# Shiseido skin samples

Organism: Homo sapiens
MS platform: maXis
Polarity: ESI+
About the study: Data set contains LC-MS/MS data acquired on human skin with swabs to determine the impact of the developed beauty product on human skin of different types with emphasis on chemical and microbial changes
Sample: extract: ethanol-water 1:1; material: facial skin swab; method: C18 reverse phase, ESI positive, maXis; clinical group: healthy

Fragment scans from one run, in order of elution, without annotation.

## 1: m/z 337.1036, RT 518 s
113.1378 21
114.0928 25
237.8757 12
293.2437 15
335.1633 5
335.1947 12
337.1077 100

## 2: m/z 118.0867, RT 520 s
115.9521 13
118.0869 100

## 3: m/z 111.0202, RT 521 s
108.5184 100

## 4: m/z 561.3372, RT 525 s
90.0540 19
175.1350 7
239.2149 7
299.0612 7
310.3104 12
320.6823 8
327.2533 53
328.2690 10
349.2341 9
493.3472 100
494.3543 35
495.3487 19
534.3760 6
559.5134 10

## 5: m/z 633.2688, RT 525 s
139.0790 9
164.0794 9
165.1222 10
167.0447 10
185.1116 9
234.1785 8
271.2072 7
327.2522 29
493.3522 100
494.3489 29
495.3509 14
502.9899 8
522.3055 10
523.2910 7

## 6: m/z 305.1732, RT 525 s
124.9866 78
141.9941 89
191.0236 100
191.1155 77
193.0356 49
201.0446 52
222.0845 52
231.0780 84
235.0672 73
247.2273 95
248.1083 69
252.9077 62
253.8943 93
261.0896 54

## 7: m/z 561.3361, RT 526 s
90.0550 53
241.9111 25
283.2696 29
290.9121 22
304.8487 20
327.2515 46
464.3631 19
469.7704 20
493.3462 100
496.3493 21
521.9920 24
525.3036 22
559.5210 86
561.3280 36

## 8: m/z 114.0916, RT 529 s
110.5111 15
114.0920 100

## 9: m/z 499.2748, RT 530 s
111.1165 23
165.9117 12
208.9391 20
284.8143 12
308.0081 20
309.0993 12
324.8476 11
410.7307 12
425.2224 10
479.0319 14
481.4879 10
483.0045 11
497.3739 15
499.2767 100

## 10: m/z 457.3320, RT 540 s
80.9470 18
184.8844 7
252.9639 16
258.1874 10
264.8719 16
291.0953 9
342.7746 14
359.7050 10
361.2937 9
383.3022 11
441.3226 13
453.1862 11
455.3403 7
457.3323 100

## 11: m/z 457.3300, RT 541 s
130.0614 23
162.9059 17
174.9864 16
190.9001 22
290.2370 18
401.2991 19
403.3059 14
441.3214 16
454.3323 14
455.3362 25
457.3283 100

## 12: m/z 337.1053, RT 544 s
124.8673 2
132.9917 20
190.8960 14
266.8311 4
271.9848 12
286.8332 4
300.9547 11
335.1725 18
335.2161 7
337.1014 100

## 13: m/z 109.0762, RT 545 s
108.0553 15
109.0766 100
109.1056 4

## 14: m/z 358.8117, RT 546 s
80.9481 16
163.0742 16
188.9058 28
190.9019 100
191.9011 11
192.9006 11
208.9048 11
209.9128 12
210.9118 11
291.0643 11
316.1694 9
332.1207 10
341.2415 15
357.1893 17

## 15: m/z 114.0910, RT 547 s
113.0332 10
114.0287 8
114.0634 5
114.0918 100
114.1325 12

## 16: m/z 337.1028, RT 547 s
177.1613 24
234.0915 25
255.2649 31
296.3294 22
303.1599 16
327.8337 4
335.1647 28
337.1019 100

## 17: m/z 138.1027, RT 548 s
96.0590 100

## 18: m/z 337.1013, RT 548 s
114.0895 16
125.0216 25
190.9040 21
224.1179 23
337.1030 100

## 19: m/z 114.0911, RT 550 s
114.0904 100

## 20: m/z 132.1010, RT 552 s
86.0973 100
87.0984 56
111.0183 53
112.0181 42
117.9584 83

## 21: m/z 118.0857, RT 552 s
118.0883 100
118.1462 7

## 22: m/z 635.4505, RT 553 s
90.9774 9
115.9621 10
175.1343 12
195.1151 11
284.8169 11
309.2021 19
327.2559 29
448.3006 10
489.8261 11
491.3238 12
566.0221 9
598.8369 19
633.4443 9
635.4457 100

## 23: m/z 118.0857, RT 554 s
108.5220 18
114.9613 11
118.0843 100

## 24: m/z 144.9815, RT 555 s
121.9669 48
144.9808 100

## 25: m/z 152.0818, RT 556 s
115.9645 43
152.0828 100

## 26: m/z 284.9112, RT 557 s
80.9476 32
138.0914 41
212.9006 26
220.8648 30
228.1032 32
233.9003 31
234.8966 29
237.7965 5
244.1374 45
261.8936 100
263.8846 30
279.9095 67
280.9298 31
283.2200 30

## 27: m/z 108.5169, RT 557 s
90.5071 34
99.5119 25
100.0116 57
108.5167 100

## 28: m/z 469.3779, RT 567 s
131.1059 10
204.0361 8
218.1820 10
282.3044 13
284.8114 11
287.1739 15
289.2386 16
289.7879 10
300.1322 11
336.9781 13
342.2043 8
410.1123 15
425.2731 10
469.3800 100

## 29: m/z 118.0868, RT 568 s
118.0840 100
118.1703 3

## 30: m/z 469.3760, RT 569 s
80.9486 9
97.0754 9
143.1082 6
149.1123 6
179.9711 8
277.0789 7
284.8065 6
287.1741 10
301.1252 6
305.1198 6
314.1787 6
337.1139 6
365.2870 8
469.3796 100

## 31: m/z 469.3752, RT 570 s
131.1037 6
159.0753 8
183.1185 5
215.0293 5
267.1512 4
275.2213 6
287.1693 15
288.1774 6
319.7749 4
422.7336 5
451.3864 5
465.7641 3
467.3851 3
469.3783 100

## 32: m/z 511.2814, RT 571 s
142.9397 100
161.9517 14
162.9058 15
175.0422 17
177.1173 16
253.2589 13
266.1448 18
319.1249 15
466.8359 12
467.3416 17
469.3731 37
470.4104 25
508.9941 12
511.2822 29

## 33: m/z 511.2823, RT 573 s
99.0819 8
133.0880 6
142.9382 100
143.9388 10
144.9348 6
160.9475 13
216.9245 6
371.8752 6
401.0241 7
450.3251 5
453.4420 5
469.3806 19
470.3815 7
511.2839 5

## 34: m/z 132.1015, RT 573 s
86.0934 50
132.1032 100

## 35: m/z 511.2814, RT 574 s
142.9393 100
143.9381 8
144.9361 10
160.9538 10
226.9521 14
278.8478 8
286.8236 10
316.9800 14
330.8474 9
341.1989 9
469.3785 35
470.3706 17
493.0026 7
511.2837 35

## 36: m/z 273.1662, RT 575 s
198.9311 36
204.9858 24
231.1127 20
273.1682 100

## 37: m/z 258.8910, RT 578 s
90.9761 100
151.0938 19
257.1024 25
257.1427 26

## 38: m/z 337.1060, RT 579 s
190.9356 6
221.1421 6
262.0514 4
295.1251 3
319.2662 6
320.2925 5
335.2106 6
337.1028 100

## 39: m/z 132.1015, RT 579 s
86.0989 48
88.5353 10
99.5129 8
132.0988 100

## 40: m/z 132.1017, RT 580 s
86.0998 36
101.0114 29
102.0071 5
126.9586 23
132.1053 100

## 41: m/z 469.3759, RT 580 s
132.9928 9
138.9807 11
164.9213 6
188.0373 5
216.9354 9
286.8548 5
287.1724 18
290.3126 8
302.9713 8
360.0536 7
426.8605 6
451.4422 2
469.3755 100

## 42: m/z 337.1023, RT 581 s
101.0742 12
135.0015 16
217.0295 12
263.1302 11
267.0988 15
277.1669 13
296.2030 10
318.9969 3
334.4158 5
335.1765 22
337.1059 100

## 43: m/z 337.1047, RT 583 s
150.0529 29
158.9616 27
169.0138 5
310.1546 34
313.7849 11
335.1748 28
335.2354 19
337.1044 100

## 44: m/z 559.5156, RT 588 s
80.9488 10
131.1074 6
190.9040 12
199.9996 9
256.8176 6
323.1874 6
337.0180 6
362.8268 8
384.7776 6
389.2812 7
430.9406 8
449.7527 7
557.3916 5
559.5226 100

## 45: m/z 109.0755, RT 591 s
99.5169 10
109.0763 100

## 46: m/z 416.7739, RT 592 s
80.9527 58
82.9459 100
151.0718 36
192.9014 32
223.1353 44
282.1364 32
342.7766 23
388.9259 14
399.2379 34
412.0130 16
415.1169 33

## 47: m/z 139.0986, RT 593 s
97.0777 100

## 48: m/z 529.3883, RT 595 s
158.9683 10
160.9497 7
163.1299 10
190.9005 24
226.9528 33
227.9523 10
294.9548 7
324.8924 11
418.8130 8
489.4020 8
489.8162 7
522.3101 8
527.2638 8
529.3870 100

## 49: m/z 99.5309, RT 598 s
77.9994 5
79.0181 51
87.0039 13
88.0036 17
88.0238 100
89.0049 5
91.0128 4
96.0087 18
97.0096 19
97.0280 73
97.9579 4
98.0076 7

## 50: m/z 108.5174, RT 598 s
83.9977 60
89.9605 96
90.9458 34
96.0086 29
97.9895 31
98.0107 100
98.9592 17
100.0325 31
101.0133 29
105.0146 29
106.0150 37

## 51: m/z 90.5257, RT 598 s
76.5123 6
79.0183 100
79.5191 7
81.5201 10
88.0252 89

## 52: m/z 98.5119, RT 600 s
77.9974 8
79.0188 21
80.9929 5
81.9860 4
87.0032 79
88.0225 100
90.0083 6
90.9470 6
91.0258 4
95.0125 8
96.0091 35
97.0073 8

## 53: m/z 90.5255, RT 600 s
79.0179 59
81.5203 16
88.0227 100
